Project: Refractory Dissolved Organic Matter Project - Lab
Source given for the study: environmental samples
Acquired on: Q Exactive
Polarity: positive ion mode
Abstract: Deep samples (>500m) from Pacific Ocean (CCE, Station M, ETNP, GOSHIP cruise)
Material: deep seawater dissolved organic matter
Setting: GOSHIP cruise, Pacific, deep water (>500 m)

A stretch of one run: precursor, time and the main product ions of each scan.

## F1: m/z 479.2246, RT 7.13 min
313.197 20
331.207 81
479.230 100

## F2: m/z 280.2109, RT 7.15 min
55.951 3
83.003 3
85.983 3
86.965 3
100.995 3
126.951 4
139.175 3
159.080 4
176.949 7
182.837 3
207.053 6
217.859 4
224.054 61
236.025 9
248.127 25
252.102 4
252.145 9
260.024 13
262.125 3
262.150 10
264.020 11
280.210 100

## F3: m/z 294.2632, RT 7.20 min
95.049 46
103.869 28
250.215 28
266.157 45
270.046 52
276.161 43
276.196 100

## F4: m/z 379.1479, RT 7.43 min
146.981 39
155.067 5
160.960 10
217.023 8
235.033 16
247.070 52
261.049 12
279.059 96
301.141 4
304.099 5
322.110 5
323.085 4
335.122 17
379.143 100

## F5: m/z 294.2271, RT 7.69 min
103.983 4
171.136 11
220.814 4
266.125 4
270.045 8
276.105 7
276.197 9
294.225 100

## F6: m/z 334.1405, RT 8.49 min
57.008 2
57.996 1
127.120 2
149.190 1
168.953 2
170.090 1
220.070 1
302.143 2
302.174 3
316.191 3
316.227 3
320.087 2
323.999 4
334.139 100

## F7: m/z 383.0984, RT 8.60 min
115.075 100
146.981 21
168.942 6
203.044 16
221.115 7
269.031 96

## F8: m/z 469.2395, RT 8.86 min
211.093 2
225.109 2
267.118 1
281.134 2
309.129 1
425.288 1
469.234 100

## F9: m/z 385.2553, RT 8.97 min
141.088 2
146.981 3
184.955 3
283.046 4
284.050 6
285.043 51
385.255 100

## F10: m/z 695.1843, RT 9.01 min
51.990 3
82.890 2
94.040 2
114.981 3
167.994 4
178.097 3
178.937 3
237.112 3
297.194 3
695.183 100

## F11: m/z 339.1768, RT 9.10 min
109.100 1
111.079 1
121.100 1
123.116 1
137.096 1
139.074 1
183.062 1
227.106 1
237.126 1
239.125 1
265.122 1
279.136 1
281.154 1
293.153 1
297.151 1
303.194 1
307.132 1
307.190 1
311.200 1
321.147 1
321.184 2
339.176 100

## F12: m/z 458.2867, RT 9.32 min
62.077 22
90.918 29
115.075 100
142.158 27
174.004 30
238.112 27
303.252 32
324.250 27
354.357 30
371.354 27
440.243 31
456.000 30
